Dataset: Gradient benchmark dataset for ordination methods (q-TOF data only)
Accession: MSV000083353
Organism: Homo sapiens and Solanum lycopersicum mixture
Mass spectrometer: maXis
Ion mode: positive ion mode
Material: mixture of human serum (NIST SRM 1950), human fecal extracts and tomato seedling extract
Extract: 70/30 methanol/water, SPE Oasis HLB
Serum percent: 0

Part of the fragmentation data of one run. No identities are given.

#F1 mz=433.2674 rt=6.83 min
strong (>30%): 165.0915 173.1309 215.1724 271.2092 331.2241 355.2227 373.2314
medium (5-30%): 105.0722 109.0987 114.0659 121.1005 133.0995 141.0687 147.1178 159.1155 161.0977 161.1338 164.0712 173.0967 175.1118 179.1078 193.1079 199.1496 209.1206 253.1923 255.2206 269.1882 273.2184 279.2100 332.2340 333.2459 374.2384 375.2401 413.3049 415.2466 431.2502

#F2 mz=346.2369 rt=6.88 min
strong (>30%): 95.0842 98.9742 107.0863 116.9840 134.9943 305.1814 323.1873
medium (5-30%): 81.0703 91.0556 93.0687 96.0861 105.0716 108.0881 109.0564 109.0988 121.0998 123.1160 133.1016 153.0070 158.9926 162.0974 177.0109 177.0429 180.1066 187.1463 195.0112 200.0387 239.1504 272.1595 287.1661 303.1690 305.1327 306.1877 311.1750 323.2461 324.1866

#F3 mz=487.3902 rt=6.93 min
strong (>30%): 184.0729 196.0578 313.2752
medium (5-30%): 86.0963 91.0536 100.0740 135.0900 144.0906 155.0104 160.0381 165.0927 175.1579 180.0620 188.0948 196.1308 197.0173 223.0998 235.0947 271.0942 280.3075 282.2792 307.1656 323.1470 326.3070 353.2241 454.2929 455.9795 459.3091 467.3079 472.3072

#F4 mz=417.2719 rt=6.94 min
strong (>30%): 315.2290
medium (5-30%): 95.0834 102.9694 110.0686 111.0839 125.0235 149.1340 156.0781 159.1228 161.1325 163.1162 165.0887 175.1156 175.1447 176.1109 199.1117 203.1444 217.8801 226.9383 229.1638 241.1083 243.2178 256.1294 268.1219 269.1356 279.1224 281.1245 296.1514 316.2318 324.1492 325.1562 339.2377 340.1830 357.2398 358.2665 399.3221

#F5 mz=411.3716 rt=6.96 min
strong (>30%): 149.0959 189.1276
medium (5-30%): 98.9753 105.0683 109.1012 116.9843 121.0972 132.0636 134.9950 136.9304 150.1002 153.0010 157.1017 163.1056 172.9526 175.1104 176.1093 190.1281 190.9602 203.1393 228.9769 246.9892 265.1520 305.1841 307.1595 325.1668
weak (<5%): 123.1172 131.0880 147.1169 154.9397 163.1427 174.1012 217.1921 219.1335 283.1562 308.1643

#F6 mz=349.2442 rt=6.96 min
strong (>30%): 98.9744 116.9851 134.9958 153.0052 266.1500 307.1596 308.1588 325.1682 327.1861
medium (5-30%): 81.0643 93.0638 95.0889 99.9739 102.9669 109.0982 120.0561 135.1155 138.9848 155.0392 183.1197 190.9775 202.0096 263.1275 265.1597 267.1493 283.1596 284.1683 287.1542 288.1756 289.1805 306.1787 313.1485 323.1919 324.1953 326.1723

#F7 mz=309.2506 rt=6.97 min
strong (>30%): 91.0526 93.0683 95.0844 105.0690 107.0842 109.1004
medium (5-30%): 79.0526 81.0686 92.0550 106.0768 119.0853 121.1006 123.1141 133.1008 135.1161 147.1158
weak (<5%): 77.0353 82.0666 93.0476 94.0747 96.0905 97.0610 98.0684 108.0880 109.0644 110.1046 117.0655 120.0893 122.1022 123.0828 131.0849 136.1210 137.1276 149.1343 161.1318 249.2227

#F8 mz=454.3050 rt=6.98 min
strong (>30%): 313.2738
medium (5-30%): 282.2787 314.2772
weak (<5%): 155.0101 239.2369 283.2827 315.2789

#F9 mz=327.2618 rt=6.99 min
strong (>30%): 91.0528 93.0687 95.0845 107.0838 109.0998
medium (5-30%): 79.0533 81.0695 96.0866 98.9760 105.0688 110.1032 119.0850 121.1008 133.1004 135.1169 147.1146 149.1304 267.1624 285.1744
weak (<5%): 77.0369 94.0733 108.0878 109.0640 116.9859 121.0788 122.1038 123.1139 134.9924 135.0433 153.0037 161.1340 249.2181 265.1468 268.1649 286.1751 307.1916

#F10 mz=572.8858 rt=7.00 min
strong (>30%): 95.0840 109.1004 121.1003 123.1158 135.1180 149.1331 233.2270 269.2454
medium (5-30%): 81.0707 93.0702 96.0898 97.0659 97.0984 107.0827 110.1032 111.1117 115.0783 122.1023 136.1205 137.1308 151.1474 152.1547 155.1443 163.1493 177.1631 179.1799 184.0732 190.9617 191.1800 234.2308 251.2390 252.2371 449.1988 450.2012 467.2062 468.2207

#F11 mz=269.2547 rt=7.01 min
strong (>30%): 93.0688 95.0851 107.0854 109.0992 121.0997
medium (5-30%): 79.0533 81.0661 82.0672 83.0485 91.0542 94.0723 96.0874 105.0681 109.0688 111.1147 123.1157 135.1160 136.9339 149.1307 154.9496 157.1044 172.9471 190.9338 190.9611 195.0391 227.1409 251.2390

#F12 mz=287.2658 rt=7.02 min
strong (>30%): 93.0695 95.0837 109.1004 121.0998 135.1173
medium (5-30%): 77.0346 79.0531 81.0681 91.0508 92.0517 96.0866 105.0669 107.0837 111.1176 119.0862 123.1176 136.9304 149.1321 163.1479 172.9517 190.9641 234.2374
weak (<5%): 80.0605 97.0643 108.0882 110.0991 137.1304 147.1179 156.1329 177.1699 203.1621 251.2354

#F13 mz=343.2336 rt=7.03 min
strong (>30%): 130.9948 223.0762 251.0661 284.2885 298.3086 299.3189
medium (5-30%): 105.0320 125.0953 130.0770 158.1019 163.0294 179.0813 195.0849 257.8508 267.1604

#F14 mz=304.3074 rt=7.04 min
strong (>30%): 91.0531 212.2376
medium (5-30%): 105.0700 107.0846 119.0858 121.0999 133.1010 145.1007 147.1167 159.1182 161.1353 173.1322 189.1626 213.2418 229.1977
weak (<5%): 92.0590 95.0818 106.0749 109.0976 122.0995 131.0885 135.1144 146.1069 148.1199 149.1320 157.1015 161.1001 174.1362 175.1516 211.1510 230.2021 267.1641

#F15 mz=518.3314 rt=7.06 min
strong (>30%): 313.2734 459.2484 460.2537
medium (5-30%): 104.1065 146.9807 184.0725
weak (<5%): 86.0946 176.9889 204.1362 222.1518 314.2828 415.2214 461.2555 478.3215 479.3376 515.3728

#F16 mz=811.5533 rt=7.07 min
strong (>30%): 417.2608 419.2762 421.2927 459.2494 518.3221
medium (5-30%): 104.1060 184.0707 315.2291 418.2646 420.2871 460.2479 496.3446
weak (<5%): 357.9757 415.2450 421.2433 422.2971 497.3432 519.3279

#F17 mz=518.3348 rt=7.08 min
strong (>30%): 104.1059 459.2486
medium (5-30%): 146.9808 184.0736 313.2746 314.2755 460.2536
weak (<5%): 86.0952 105.1085 216.9795 415.2209 461.2537 478.3293

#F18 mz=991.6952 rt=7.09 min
strong (>30%): 496.3396
medium (5-30%): 104.1062 184.0734 478.3292 497.3431
weak (<5%): 498.3444 518.3213

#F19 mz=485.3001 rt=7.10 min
strong (>30%): 313.2740
medium (5-30%): 98.9832 155.0101 314.2772
weak (<5%): 95.0842 109.0995 173.0217 239.2410 257.2463 315.2814

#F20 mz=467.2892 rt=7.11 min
strong (>30%): 149.0957 155.0095 189.1268
medium (5-30%): 98.9839 150.0991 175.1120 187.1434 190.1295 203.1441 313.2741 314.2732 411.3646
weak (<5%): 107.0859 109.1020 119.0854 128.1073 136.9997 145.1013 149.1286 151.0957 159.1131 174.1030 176.1128 196.0613 217.1642 241.1942 257.2501 367.3342

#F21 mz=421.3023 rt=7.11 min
strong (>30%): 128.0677 146.0812 165.0908 220.1700 384.3290 385.3270 386.3426 401.3551 403.3665 419.2751
medium (5-30%): 82.0618 86.0968 87.1024 95.0860 97.1033 98.0594 107.0915 110.0573 110.0704 135.0795 136.0741 145.0958 147.1211 148.1230 150.0870 152.1080 166.0957 178.1187 190.1254 229.0817 328.2568 328.2851 330.2309 330.2774 402.3559 404.3741

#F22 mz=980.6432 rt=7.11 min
strong (>30%): 184.0731 496.3398
medium (5-30%): 104.1065 459.2483 478.3275 497.3437 518.3234 519.3244
weak (<5%): 258.1147 313.2744 479.3309 498.3543

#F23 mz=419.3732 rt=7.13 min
strong (>30%): 165.0901 384.3262 385.3298 401.3535
medium (5-30%): 86.0954 91.0550 93.0702 98.0579 107.0848 108.0418 109.0988 122.0587 133.0984 147.1137 150.0885 164.1052 166.0944 176.1057 178.1229 192.1373 218.1516 220.1679 248.2014 260.2032 300.2732 318.2768 328.2662 329.2634 330.2730 353.1924 356.3351 383.3446 386.3387 402.3582 403.3702 417.2621

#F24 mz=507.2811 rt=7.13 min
strong (>30%): 176.9921 195.0027 313.2740
medium (5-30%): 184.0733 239.2355 269.0408 314.2777 415.2180 433.2311 467.2071
weak (<5%): 100.0752 151.0405 152.0710 165.0859 180.9907 203.1770 225.1257 233.1983 237.1682 254.1423 342.2215 353.2179 353.2674 434.2482 479.2746 487.4025 489.2546 504.3614

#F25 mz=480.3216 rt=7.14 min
strong (>30%): 165.0901 339.2895
medium (5-30%): 135.1157 149.1338 164.0816 166.0949 168.1158 205.1207 265.2520 308.2962 340.2922
weak (<5%): 95.0851 97.1015 107.0803 109.1002 110.1035 121.1004 137.0939 139.1148 144.0781 147.0900 147.1155 149.0975 189.1279 190.9630 195.1693 203.1040 214.1243 231.1320 309.2978 313.2739 319.1479 348.2837 353.1991 359.2184 419.2737

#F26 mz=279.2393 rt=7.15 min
strong (>30%): 95.0843 109.0993
medium (5-30%): 77.0391 81.0680 91.0539 93.0697 96.0907 105.0689 107.0844 117.0705 119.0841 121.1019 123.1145 131.0838 133.1000 135.0780 135.1171 137.1295 145.1003 147.1161 149.1333 159.1170 173.1300 174.1385 177.1256 195.1363
weak (<5%): 79.0508 82.0733 103.0515 110.1037 124.1195 144.0989 151.1457 187.1534 201.1588 209.1551

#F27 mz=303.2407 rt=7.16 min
strong (>30%): 91.0532 119.0843 133.0998 212.2366
medium (5-30%): 81.0691 93.0686 95.0840 97.1013 105.0679 107.0841 109.1009 120.0874 121.0985 131.0864 134.1048 135.1156 145.1016 147.1181 148.1222 149.1329 159.1162 161.1334 163.1106 163.1469 173.1314 174.1352 175.1454 187.1489 189.1663 213.2402 227.1798 229.1571 229.1951 230.1962 267.2067 285.2231

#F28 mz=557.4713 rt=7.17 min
strong (>30%): 95.0840 105.0696 107.0850 109.0994 119.0843 131.0854 133.0982 135.1158 145.1014 147.1145 149.1300 159.1149 161.1310 173.1323 175.1479 187.1474 189.1637 197.1332 199.1494 201.1648 213.1629 215.1806 231.2098 245.2303 247.1683 277.2126 279.2331 291.2320 303.2317 313.2511 317.2472 387.3259 415.3569 451.3545 521.4343 539.4463

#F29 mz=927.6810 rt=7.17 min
strong (>30%): 335.1901 353.1997 595.4031
medium (5-30%): 317.1788 336.1931 354.2032 371.2107 596.4074 613.4149 631.4257
weak (<5%): 318.1821 337.1896 355.2000 372.2151 376.2155 597.4099 614.4195 632.4273

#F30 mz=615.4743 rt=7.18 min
strong (>30%): 319.2245
medium (5-30%): 301.2137 302.2166 320.2283
weak (<5%): 335.1917 353.1991

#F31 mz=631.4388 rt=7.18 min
strong (>30%): 335.1884 353.1999
medium (5-30%): 317.1800 336.1899 354.2087
weak (<5%): 318.1848 319.2249 333.2434 337.1945 337.2314 355.2083 358.2030 371.2124

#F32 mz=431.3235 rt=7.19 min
strong (>30%): 106.0481 116.0333 145.0596 280.2638 331.2252
medium (5-30%): 95.0838 109.1021 121.1001 135.1167 143.0447 145.0988 146.0641 147.1155 149.0953 149.1343 161.1310 163.0720 163.1455 177.1643 221.0799 224.1999 233.2269 234.2287 240.0972 251.2363 280.2264 281.2643 295.1483 326.2699 339.2261 355.2274 373.2351 395.2895 397.3127
weak (<5%): 137.1354 332.2249

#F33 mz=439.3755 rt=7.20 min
strong (>30%): 116.0701 158.0914 175.1169 380.3178
medium (5-30%): 112.0855 114.1041 115.0853 121.1035 125.0008 130.0982 133.1017 135.1096 142.0862 144.0665 146.1066 147.1118 149.1349 157.1089 159.1148 160.0929 161.1266 165.0886 184.0753 189.1628 203.1785 204.1854 335.1840 336.1856 336.3313 337.1891 376.3329 379.3442 381.3210 421.3508 422.3398 423.3429

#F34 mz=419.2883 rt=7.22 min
strong (>30%): 165.0918 178.0506 196.0591 317.1761 317.2419 335.1888 339.2324 353.2014 354.1951 359.2537 383.3450 384.3280 401.3519 417.2616
medium (5-30%): 134.0583 145.1017 150.0903 151.0753 157.0722 160.1212 161.1303 173.1401 184.0757 240.1038 255.2154 281.1142 315.2291 317.1447 318.1882 318.2376 336.1944 341.2454 348.1675 360.2580 385.3291 402.3543

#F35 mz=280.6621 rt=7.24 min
strong (>30%): 81.0682 93.0683 95.0846 107.0849
medium (5-30%): 79.0555 91.0525 96.0858 97.0652 104.1047 105.0675 109.0643 109.0993 117.0667 119.0846 121.0685 121.0985 124.9999 129.0718 130.0776 131.0840 132.0896 135.1160 145.1023 147.1123 149.0962 149.1296 159.1147 165.0669 173.1328 184.0726 190.9613 198.9683 201.0476 216.9754 219.0609 240.0997

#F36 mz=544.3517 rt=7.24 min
strong (>30%): 146.9823 339.2893 485.2598
medium (5-30%): 209.0796 240.0934 255.1358 340.2950 341.2946 350.1536 355.2720 381.2023 486.2719 508.0634 510.1041
weak (<5%): 121.1018 154.1130 184.0844 198.0386 201.9948 232.1350 279.1796 301.0723 314.0771 335.1886 427.0771 528.2723

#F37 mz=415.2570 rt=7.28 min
strong (>30%): 313.2157
medium (5-30%): 105.0695 109.1002 119.0809 127.1127 130.0835 133.1009 145.1001 149.1329 152.0366 159.1111 175.1463 201.1630 215.1783 255.2087 314.2178 315.2254 337.2126 398.3080 413.3152
weak (<5%): 131.0809 132.0755 135.0793 135.1156 143.0790 147.1010 151.0285 161.1057 236.0936 243.2159 267.2078 269.1872 331.2151 355.2163 379.2874 412.3254

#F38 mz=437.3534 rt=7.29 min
strong (>30%): 147.1162 159.1161 173.1300 175.1468 187.1483 189.1623 201.1628 203.1802 215.1797 391.3330
medium (5-30%): 105.0695 107.0837 109.0978 119.0843 121.1012 133.1002 135.1150 145.1002 149.1334 160.1247 161.1323 163.1476 177.1647 199.1491 211.1492 216.1833 217.1933 225.1629 227.1777 229.1953 239.1817 253.1951 267.2100 272.2073 283.2380 392.3483

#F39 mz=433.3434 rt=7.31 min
strong (>30%): 189.1625 283.2427 289.2164
medium (5-30%): 105.0680 107.0861 109.0987 123.0790 131.0848 135.1161 145.0982 147.1164 159.1160 161.1326 173.1325 175.1475 177.1655 187.1482 190.1673 199.1478 201.1624 213.1637 253.1949 255.2132 271.2044 272.2107 273.2202 284.2450 290.2210 301.2544 302.2565 397.3073
weak (<5%): 91.0518 149.1340 185.1306 227.1796 254.1978

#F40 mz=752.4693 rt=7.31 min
strong (>30%): 179.0482 308.0912
medium (5-30%): 162.0228 165.0908 180.0501 233.0594 309.0948 427.3583
weak (<5%): 151.0744 166.0946 181.0450 234.0607 245.0579 291.0665 310.0898 419.2791
